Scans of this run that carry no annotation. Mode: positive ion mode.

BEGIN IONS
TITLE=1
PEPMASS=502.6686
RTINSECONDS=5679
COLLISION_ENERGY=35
237.146 90
269.095 110
277.255 103
281.336 163
329.210 80
354.276 76
367.252 98
376.871 140
385.002 71
387.454 95
414.661 156
435.083 83
444.272 83
445.656 111
446.465 93
453.138 271
455.045 77
457.257 82
458.488 121
461.107 172
467.231 222
471.186 214
473.395 159
474.442 184
479.184 115
484.404 999
485.372 760
486.164 178
END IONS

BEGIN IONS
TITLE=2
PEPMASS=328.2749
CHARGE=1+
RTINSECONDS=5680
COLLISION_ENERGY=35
97.014 25
111.075 35
117.081 21
129.064 42
131.022 21
143.182 46
155.008 39
156.011 21
169.034 20
213.119 34
214.181 40
227.080 37
228.124 45
249.204 49
250.312 66
281.166 34
282.321 48
292.335 50
299.262 23
309.262 441
310.247 999
END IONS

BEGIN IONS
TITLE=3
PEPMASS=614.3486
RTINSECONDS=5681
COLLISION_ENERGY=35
197.099 117
282.099 144
283.252 144
369.455 140
379.351 197
405.470 101
468.187 92
481.197 93
487.596 147
525.426 168
533.951 109
538.747 160
540.019 92
540.699 99
541.772 118
550.257 106
553.521 195
563.613 92
567.763 459
568.631 150
569.569 292
573.933 172
577.848 95
579.785 92
590.590 107
595.401 679
596.389 999
597.288 503
END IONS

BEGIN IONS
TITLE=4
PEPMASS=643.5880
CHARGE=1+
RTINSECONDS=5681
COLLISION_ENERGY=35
267.104 101
304.746 155
307.291 166
309.369 120
323.293 124
331.193 97
349.297 131
362.278 131
372.131 114
433.271 120
439.244 109
544.576 129
556.990 96
565.495 117
576.658 120
585.705 124
589.499 116
594.367 209
597.137 407
599.502 102
605.580 101
611.350 97
613.829 137
615.776 139
625.206 999
626.478 642
627.418 122
640.010 203
END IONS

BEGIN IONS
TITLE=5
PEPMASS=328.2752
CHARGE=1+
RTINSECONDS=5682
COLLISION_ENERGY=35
111.079 23
129.017 55
131.014 24
141.021 29
142.990 42
144.063 21
145.144 22
155.086 21
156.068 23
199.178 23
213.143 57
214.161 49
227.156 25
228.122 32
249.233 53
250.204 78
268.223 23
282.237 48
291.172 24
292.253 38
309.241 382
310.253 999
END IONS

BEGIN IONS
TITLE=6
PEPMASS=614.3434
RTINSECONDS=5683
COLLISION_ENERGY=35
247.200 87
248.061 111
267.094 91
287.271 109
311.226 119
364.906 159
367.312 150
407.464 84
409.053 122
413.381 82
510.741 150
526.857 83
547.459 167
550.403 148
551.612 178
567.669 932
569.563 97
570.416 112
571.569 104
573.018 126
579.018 99
582.211 152
583.540 160
584.555 117
590.506 94
595.393 999
596.334 925
597.098 348
END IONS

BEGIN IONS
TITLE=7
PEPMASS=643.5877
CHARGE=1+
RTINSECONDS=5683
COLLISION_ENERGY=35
282.108 80
309.289 116
315.202 109
338.906 122
377.187 63
387.327 85
389.309 231
390.242 90
393.155 60
409.187 77
509.579 71
510.607 67
527.604 75
529.794 73
566.143 97
567.087 67
579.429 149
585.485 137
597.058 153
598.885 224
599.805 86
602.040 70
607.187 95
607.850 64
624.562 736
625.598 999
626.500 144
634.385 71
END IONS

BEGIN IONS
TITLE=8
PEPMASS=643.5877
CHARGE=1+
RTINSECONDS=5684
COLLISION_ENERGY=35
264.331 81
331.184 78
389.376 230
419.438 124
425.521 78
426.730 122
445.776 80
460.861 74
472.970 83
479.357 93
514.289 95
533.482 112
564.299 107
572.861 93
577.536 164
583.530 86
584.784 315
585.656 80
590.339 113
598.001 160
599.210 320
600.632 86
609.055 251
612.505 139
615.645 78
625.855 745
626.609 999
627.493 359
END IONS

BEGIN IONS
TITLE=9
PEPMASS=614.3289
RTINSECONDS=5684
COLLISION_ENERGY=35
237.127 169
307.018 126
323.256 106
331.330 251
361.082 146
363.249 110
397.429 124
398.436 126
425.272 121
427.259 97
432.527 104
465.103 192
521.364 101
532.532 125
537.198 185
541.226 122
547.435 113
553.519 200
555.255 210
565.462 107
568.017 392
572.854 92
577.722 145
578.521 140
582.990 272
595.543 999
596.359 559
597.312 551
END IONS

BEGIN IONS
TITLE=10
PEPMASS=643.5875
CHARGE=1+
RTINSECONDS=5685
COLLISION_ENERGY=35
335.740 87
365.334 64
370.759 135
389.438 155
451.510 122
453.826 61
473.696 95
481.331 139
498.580 92
500.837 92
511.255 147
513.228 98
550.275 96
555.346 69
567.737 90
569.481 69
584.602 63
585.853 61
590.066 74
597.186 211
599.590 163
600.708 128
607.706 182
612.083 113
614.840 62
625.189 999
625.945 213
626.749 100
END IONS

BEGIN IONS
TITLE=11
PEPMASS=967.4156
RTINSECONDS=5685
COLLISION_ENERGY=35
353.271 67
405.001 120
433.456 209
447.014 58
491.381 132
521.562 108
555.717 80
636.239 59
666.697 85
668.954 131
669.724 64
685.330 224
698.510 321
711.615 126
762.871 202
818.705 92
849.751 125
876.929 94
895.693 310
907.063 107
922.751 83
930.650 69
931.951 61
943.467 232
948.623 999
949.808 305
950.938 903
951.951 61
END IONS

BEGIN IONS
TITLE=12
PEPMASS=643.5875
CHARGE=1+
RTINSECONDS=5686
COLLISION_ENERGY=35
251.085 205
318.041 226
319.353 340
331.225 408
403.424 262
413.504 244
437.117 170
438.446 282
442.409 265
455.304 154
473.230 147
498.270 164
509.593 238
541.764 157
546.672 156
556.523 326
570.447 201
580.651 184
597.697 307
598.566 290
600.975 186
603.872 150
608.352 583
621.951 222
626.036 347
626.667 999
627.423 532
630.939 258
END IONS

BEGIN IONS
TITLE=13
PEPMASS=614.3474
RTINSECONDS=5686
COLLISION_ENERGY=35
237.149 86
281.144 88
291.297 183
308.994 117
335.983 105
350.201 106
351.342 113
396.338 88
415.297 118
423.359 120
427.483 121
453.347 105
467.802 184
509.500 254
513.838 192
528.488 136
539.583 95
553.228 143
555.994 112
567.412 541
568.601 158
569.474 140
578.247 178
581.541 101
586.528 151
595.737 999
596.578 607
597.457 322
END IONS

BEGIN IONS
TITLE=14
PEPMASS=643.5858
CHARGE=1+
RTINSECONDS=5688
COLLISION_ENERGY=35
220.183 33
267.009 43
335.182 37
352.334 36
374.677 30
399.651 32
431.182 38
458.497 38
468.197 30
505.711 37
510.447 45
535.455 30
558.645 31
559.717 30
585.813 97
587.749 45
595.164 101
598.306 60
599.426 39
600.498 104
601.797 96
603.115 91
609.163 66
613.142 71
621.546 84
626.299 492
627.503 204
643.592 999
END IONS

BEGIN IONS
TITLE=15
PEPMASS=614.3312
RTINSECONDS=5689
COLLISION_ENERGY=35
270.766 143
335.242 116
364.958 135
403.328 138
426.452 109
428.376 110
431.697 396
441.205 193
443.363 125
470.730 162
483.249 177
509.591 222
511.423 168
531.715 229
539.293 157
554.426 286
565.272 152
567.620 504
568.415 662
569.555 416
572.988 144
578.044 244
579.215 203
582.746 124
583.714 110
595.446 999
596.443 970
597.389 704
END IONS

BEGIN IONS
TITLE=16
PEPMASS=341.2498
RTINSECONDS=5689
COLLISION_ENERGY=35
109.148 20
121.074 46
135.106 65
143.115 44
149.024 25
155.056 26
159.087 38
161.069 23
169.106 31
171.078 22
173.045 103
183.110 28
247.214 68
295.236 46
299.324 23
322.189 29
323.248 999
325.255 24
END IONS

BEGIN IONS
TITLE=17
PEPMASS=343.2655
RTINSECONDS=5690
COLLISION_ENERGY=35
109.101 46
123.098 42
137.094 38
158.906 20
249.271 32
255.254 36
269.127 25
296.340 55
297.295 24
301.153 30
301.919 34
307.228 53
325.296 999
END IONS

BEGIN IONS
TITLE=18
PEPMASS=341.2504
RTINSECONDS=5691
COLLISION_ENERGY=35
107.082 24
109.112 21
121.096 46
132.922 25
135.085 53
143.059 48
149.052 26
155.067 22
157.068 24
159.060 36
169.015 37
172.980 97
183.064 22
197.159 28
245.107 24
251.102 38
283.030 20
295.310 35
299.284 32
305.198 65
323.273 999
END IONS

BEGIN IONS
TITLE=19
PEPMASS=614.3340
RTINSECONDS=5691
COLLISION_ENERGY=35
227.281 126
252.916 159
257.306 125
379.444 117
415.432 243
439.467 112
445.513 119
481.650 156
483.321 178
495.277 133
501.472 253
509.566 120
537.134 140
539.369 116
553.524 159
555.383 101
559.695 153
567.635 885
569.465 233
570.415 132
577.615 401
578.617 148
581.557 194
586.648 128
594.887 113
595.611 999
596.506 661
597.420 334
END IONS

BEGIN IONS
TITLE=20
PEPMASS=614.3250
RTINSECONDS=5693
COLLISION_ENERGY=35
227.258 167
235.158 117
282.770 101
353.355 171
390.439 98
403.399 116
409.727 138
415.243 112
437.274 166
439.326 99
441.480 130
450.830 230
509.080 135
513.722 164
524.443 126
525.470 136
547.160 256
555.305 221
567.674 559
568.596 343
569.694 162
570.584 108
576.250 259
578.271 246
583.310 105
595.616 871
596.716 999
597.464 622
END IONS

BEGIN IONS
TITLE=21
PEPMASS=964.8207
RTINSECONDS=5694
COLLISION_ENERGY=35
321.249 56
361.738 117
401.436 67
465.280 79
586.451 57
613.697 153
626.685 103
645.116 69
667.313 56
683.732 136
698.739 209
709.691 76
713.625 122
720.660 107
771.518 89
839.620 50
864.808 53
886.056 136
889.874 50
893.768 526
900.227 74
909.585 146
918.936 111
928.832 274
944.976 53
945.861 135
946.840 999
947.899 299
END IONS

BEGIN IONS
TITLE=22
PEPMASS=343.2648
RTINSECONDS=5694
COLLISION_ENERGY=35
108.999 42
111.097 32
123.104 38
175.064 30
247.163 53
249.300 34
296.306 28
301.177 27
315.370 47
324.305 270
325.264 999
END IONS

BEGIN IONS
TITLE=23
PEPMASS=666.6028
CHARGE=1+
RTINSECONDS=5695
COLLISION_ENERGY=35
301.147 101
324.326 78
338.738 103
349.117 71
415.658 79
417.341 79
450.416 77
478.460 84
494.302 85
496.309 53
498.249 64
507.693 65
522.540 76
535.279 57
590.501 61
591.332 79
592.895 92
606.462 147
607.496 61
609.678 69
617.545 72
620.345 133
621.400 116
631.591 131
637.057 65
648.631 999
649.690 104
651.460 69
END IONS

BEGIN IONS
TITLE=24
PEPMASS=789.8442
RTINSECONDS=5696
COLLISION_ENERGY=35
333.333 176
357.264 103
416.448 135
459.241 209
545.271 189
552.626 116
561.288 112
586.443 114
617.219 138
623.087 150
642.632 158
655.000 116
662.549 158
669.541 170
676.598 290
711.746 100
729.521 144
733.404 448
735.582 176
743.460 152
746.009 231
747.883 193
753.413 270
754.511 144
766.062 196
771.655 999
772.582 111
773.930 222
END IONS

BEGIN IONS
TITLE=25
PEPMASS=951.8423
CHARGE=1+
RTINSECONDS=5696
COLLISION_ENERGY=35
431.268 164
432.252 46
613.101 33
683.455 56
684.639 49
697.721 246
698.676 174
702.531 59
707.717 26
739.929 31
817.627 22
829.736 22
894.532 28
902.814 36
916.044 52
934.223 115
935.721 999
936.777 545
937.438 23
END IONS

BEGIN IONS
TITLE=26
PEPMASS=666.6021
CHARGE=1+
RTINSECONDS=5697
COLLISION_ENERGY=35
262.199 132
324.951 121
350.292 119
375.246 128
384.228 132
402.279 123
452.052 230
465.361 135
478.438 136
486.823 128
494.531 117
518.295 144
520.211 158
523.684 140
536.551 370
548.537 163
591.778 248
599.590 117
603.780 175
605.529 201
614.273 121
620.096 133
620.846 419
630.998 141
647.383 191
648.030 952
648.868 999
649.727 299
END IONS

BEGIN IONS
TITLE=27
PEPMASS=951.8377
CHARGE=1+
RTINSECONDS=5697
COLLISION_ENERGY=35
345.200 26
431.180 111
433.150 30
449.352 39
506.294 21
523.625 21
600.267 39
641.294 26
642.908 24
683.698 29
687.229 31
690.188 26
697.650 296
698.451 34
701.162 39
701.790 66
723.822 31
790.062 36
792.059 22
814.110 26
848.548 21
889.361 43
915.279 36
917.226 27
932.903 96
933.692 100
935.088 159
935.997 999
END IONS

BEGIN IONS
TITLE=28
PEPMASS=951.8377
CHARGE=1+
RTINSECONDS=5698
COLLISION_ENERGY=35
267.204 20
431.160 120
432.106 42
449.432 58
521.698 23
599.310 34
617.723 21
637.631 20
658.939 20
670.474 31
681.467 34
683.377 26
686.272 24
697.671 287
698.732 113
701.673 58
761.531 23
812.600 24
871.112 21
875.147 30
905.804 36
917.428 37
923.575 23
934.435 68
935.862 999
936.793 548
937.486 60
END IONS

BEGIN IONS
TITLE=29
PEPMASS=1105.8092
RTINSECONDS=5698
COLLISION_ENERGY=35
447.448 285
494.313 268
575.696 189
610.254 548
618.405 217
621.698 307
642.971 457
689.670 220
700.815 285
717.523 163
723.614 368
737.659 134
772.604 277
793.019 163
815.699 999
833.496 140
854.234 681
947.997 229
974.646 348
1040.974 158
1047.006 163
1048.245 245
1059.520 312
1060.304 276
1070.023 311
1075.259 386
1087.664 449
1088.309 809
END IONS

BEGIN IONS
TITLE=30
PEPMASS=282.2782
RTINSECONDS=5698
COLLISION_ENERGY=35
95.025 34
97.080 39
109.138 42
111.085 30
114.098 29
121.119 30
123.124 22
135.042 43
137.086 24
139.137 41
142.162 32
149.057 76
151.036 31
156.130 32
163.182 88
170.116 40
177.141 45
181.118 34
191.094 46
195.229 21
198.198 32
226.242 34
241.194 21
247.202 779
264.109 89
265.284 999
266.085 82
267.154 23
END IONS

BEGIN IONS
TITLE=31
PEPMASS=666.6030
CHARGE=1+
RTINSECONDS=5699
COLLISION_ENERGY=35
322.308 48
350.238 41
354.898 36
363.434 61
372.291 53
375.203 37
381.084 42
399.482 56
418.023 52
419.730 37
478.320 52
552.559 70
554.499 110
578.442 42
580.747 42
588.739 43
592.455 89
595.433 56
606.496 81
608.625 72
610.274 41
615.686 45
620.763 155
631.668 45
635.352 76
637.819 40
648.473 999
649.576 223
END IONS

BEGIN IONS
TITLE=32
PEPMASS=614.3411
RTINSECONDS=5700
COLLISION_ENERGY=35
252.165 197
311.208 155
340.372 128
367.288 140
373.267 174
381.297 123
382.147 145
407.223 226
425.245 172
429.362 145
450.893 120
456.305 121
464.406 207
478.547 180
515.440 161
539.518 122
553.472 143
554.986 421
567.603 658
568.511 145
569.589 423
578.053 166
579.283 161
582.099 173
586.507 120
595.526 886
596.661 999
597.511 273
END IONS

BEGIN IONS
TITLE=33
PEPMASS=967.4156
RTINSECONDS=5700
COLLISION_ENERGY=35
342.339 100
450.108 95
599.464 112
607.686 102
627.308 146
636.401 93
685.904 152
696.665 352
697.670 252
698.681 234
712.893 105
713.992 121
766.482 114
768.015 127
779.503 147
792.242 305
797.408 109
895.797 225
907.930 194
912.955 120
921.816 96
931.250 122
934.387 119
948.754 999
949.762 262
950.831 573
952.168 197
954.271 105
END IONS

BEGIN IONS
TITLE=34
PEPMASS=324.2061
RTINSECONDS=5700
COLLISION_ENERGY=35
212.088 31
268.168 999
306.282 27
END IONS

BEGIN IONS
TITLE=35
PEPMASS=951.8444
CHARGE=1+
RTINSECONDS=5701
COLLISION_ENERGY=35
335.365 22
385.305 30
431.280 145
434.372 34
446.883 78
449.262 42
451.299 30
503.357 25
615.627 23
649.446 33
671.727 31
683.351 43
697.681 335
703.236 38
717.645 22
719.754 25
779.843 30
784.200 23
819.541 41
823.317 34
878.189 29
892.775 24
893.686 33
906.096 24
908.307 28
933.566 48
934.528 31
935.914 999
END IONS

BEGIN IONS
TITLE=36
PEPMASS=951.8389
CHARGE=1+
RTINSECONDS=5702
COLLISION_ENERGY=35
431.125 154
432.247 25
447.382 30
463.450 26
589.794 26
613.624 30
630.580 20
639.700 26
655.332 29
671.956 22
682.955 33
697.598 327
698.662 177
701.348 120
841.704 22
848.822 21
873.033 21
908.311 28
933.054 21
934.408 118
935.227 132
935.862 999
936.877 528
937.580 27
END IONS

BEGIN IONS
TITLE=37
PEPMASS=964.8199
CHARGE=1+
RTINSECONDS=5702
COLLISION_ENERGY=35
283.330 86
528.178 95
599.545 129
619.904 145
625.435 100
626.590 261
641.575 113
643.626 122
652.053 99
657.595 109
683.733 120
694.790 97
697.581 328
698.454 172
727.403 250
785.797 142
790.977 98
802.432 121
872.081 90
893.279 613
893.948 85
896.325 241
907.825 197
921.422 138
922.694 103
940.496 147
946.970 999
947.849 281
END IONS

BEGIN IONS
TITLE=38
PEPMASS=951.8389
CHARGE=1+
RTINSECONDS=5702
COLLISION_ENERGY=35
375.084 31
431.229 22
432.966 37
448.804 43
451.208 28
505.716 27
517.520 54
541.365 33
625.674 37
629.400 37
641.568 21
657.613 23
697.125 113
697.753 281
701.423 74
734.666 46
757.080 27
831.704 21
865.707 35
903.039 27
907.209 52
913.712 41
915.710 31
921.751 38
933.137 83
934.011 70
935.371 310
936.017 999
END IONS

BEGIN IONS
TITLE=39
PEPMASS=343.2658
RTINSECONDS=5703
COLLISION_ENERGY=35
107.145 30
108.958 52
123.025 38
151.194 22
159.155 25
161.064 22
171.056 21
175.064 54
202.210 20
211.137 21
247.299 38
249.265 45
269.290 26
301.306 51
314.345 191
315.340 134
325.320 999
326.293 28
328.265 26
END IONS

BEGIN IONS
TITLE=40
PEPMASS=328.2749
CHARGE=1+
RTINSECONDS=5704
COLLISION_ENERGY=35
109.028 31
111.023 34
129.054 68
129.999 33
131.091 22
140.979 26
142.900 54
143.993 25
145.101 21
155.141 30
169.058 27
183.118 26
199.052 23
213.064 52
214.188 49
227.236 51
228.214 42
249.165 67
250.184 52
282.255 88
291.192 20
299.263 22
300.253 25
309.361 526
310.281 999
END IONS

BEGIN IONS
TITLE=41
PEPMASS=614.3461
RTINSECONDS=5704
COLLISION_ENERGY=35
267.294 138
282.246 141
307.259 103
330.189 119
349.156 111
355.358 232
361.335 181
423.405 104
427.291 143
429.412 135
437.131 124
467.326 103
509.941 132
521.315 165
550.134 245
554.715 401
555.590 243
558.451 113
560.037 107
565.711 159
567.469 555
568.600 682
569.555 126
583.518 107
585.231 107
595.627 999
596.678 951
597.493 423
END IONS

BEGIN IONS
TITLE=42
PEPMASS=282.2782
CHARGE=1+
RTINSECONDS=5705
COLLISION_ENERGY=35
95.092 43
109.025 59
111.065 51
114.072 28
121.069 47
123.104 55
128.093 57
135.155 39
139.077 45
142.065 37
149.058 106
151.188 35
156.176 34
163.172 79
165.205 51
170.097 41
177.155 63
181.068 29
184.052 63
191.113 40
198.227 37
212.263 57
240.051 31
241.020 32
264.151 105
265.223 999
266.028 125
267.110 61
END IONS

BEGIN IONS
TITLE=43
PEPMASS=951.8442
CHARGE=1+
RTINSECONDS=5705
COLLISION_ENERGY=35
362.322 29
375.165 36
430.325 23
431.037 41
432.257 88
433.460 52
516.079 28
612.258 26
645.061 34
665.513 52
685.624 63
697.802 159
698.712 264
699.789 56
701.167 64
702.496 72
703.483 54
735.709 28
775.741 30
806.635 30
833.657 38
893.888 34
907.182 40
916.612 29
921.029 28
935.655 200
936.827 999
937.849 328
END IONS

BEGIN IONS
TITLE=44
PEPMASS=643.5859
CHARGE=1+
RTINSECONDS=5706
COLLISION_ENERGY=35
219.208 96
312.367 92
313.331 112
331.377 81
335.314 111
338.296 75
355.260 133
371.236 121
391.292 105
392.408 80
410.062 82
443.475 95
447.418 134
467.450 143
482.668 84
547.489 94
555.692 87
562.536 93
563.493 74
567.197 99
585.513 78
597.024 271
597.999 140
599.335 219
613.693 75
624.548 158
625.266 999
626.148 248
END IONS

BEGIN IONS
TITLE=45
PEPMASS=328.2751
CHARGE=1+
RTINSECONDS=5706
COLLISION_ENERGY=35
94.934 23
96.942 32
109.055 24
128.993 44
129.974 35
143.039 27
155.170 23
213.077 50
214.100 64
226.963 28
228.121 45
249.111 43
250.213 75
291.683 25
309.248 228
310.234 999
END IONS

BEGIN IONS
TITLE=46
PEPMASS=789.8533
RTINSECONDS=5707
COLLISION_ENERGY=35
269.055 148
284.315 191
361.349 170
369.343 218
388.726 175
457.337 228
462.554 138
507.295 155
539.294 182
543.146 139
565.546 127
597.415 124
601.258 190
659.526 194
674.737 233
677.779 122
683.763 115
715.318 183
730.307 210
733.725 229
743.420 322
745.097 159
746.346 291
754.367 135
771.769 999
772.700 514
774.743 117
781.464 240
END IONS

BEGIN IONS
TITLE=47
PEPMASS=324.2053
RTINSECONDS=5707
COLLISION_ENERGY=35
212.042 38
268.167 999
306.206 25
END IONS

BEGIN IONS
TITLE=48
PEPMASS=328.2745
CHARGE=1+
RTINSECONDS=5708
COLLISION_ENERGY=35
111.073 20
128.960 36
130.007 37
141.008 22
143.062 45
144.109 21
155.036 28
169.053 24
200.177 22
213.189 30
214.137 27
227.165 41
228.226 34
249.143 37
250.288 91
268.244 25
281.353 23
282.228 59
292.281 31
309.255 267
310.247 999
END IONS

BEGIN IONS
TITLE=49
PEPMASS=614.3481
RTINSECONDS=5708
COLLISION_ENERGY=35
272.986 102
309.195 94
311.315 163
323.325 97
337.389 81
425.468 94
431.481 187
453.462 86
469.383 89
481.528 135
482.196 111
509.574 167
513.357 100
515.508 165
521.339 98
523.592 105
553.857 159
554.834 113
555.631 160
567.772 715
568.672 300
572.970 87
577.767 97
582.776 123
583.556 265
595.410 856
596.387 999
597.491 842
END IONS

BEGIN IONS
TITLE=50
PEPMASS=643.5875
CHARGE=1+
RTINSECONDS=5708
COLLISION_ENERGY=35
279.270 99
288.100 64
306.933 71
325.328 70
331.305 65
335.373 180
368.164 72
380.990 75
390.049 118
435.289 97
448.686 79
494.825 105
503.841 95
509.490 121
521.458 60
553.867 79
569.424 82
575.978 81
581.869 121
583.475 96
585.330 65
597.022 70
599.631 74
612.163 98
619.804 119
624.887 234
625.538 999
626.449 163
END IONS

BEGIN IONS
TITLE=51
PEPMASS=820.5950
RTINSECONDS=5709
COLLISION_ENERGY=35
265.130 37
327.029 55
391.369 53
489.701 43
495.467 44
502.366 47
504.510 47
509.293 52
521.214 51
530.954 38
535.098 37
566.575 79
571.693 40
583.444 46
619.600 55
635.207 999
677.021 56
699.654 72
759.932 54
760.739 92
761.631 45
774.280 42
775.454 93
784.124 84
785.044 37
802.002 159
802.712 267
803.646 39
END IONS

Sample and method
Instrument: LTQ-FT (Thermo Fisher Scientific)
Sample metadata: blank injection
Study: LC-MS analysis of parsley
Accession: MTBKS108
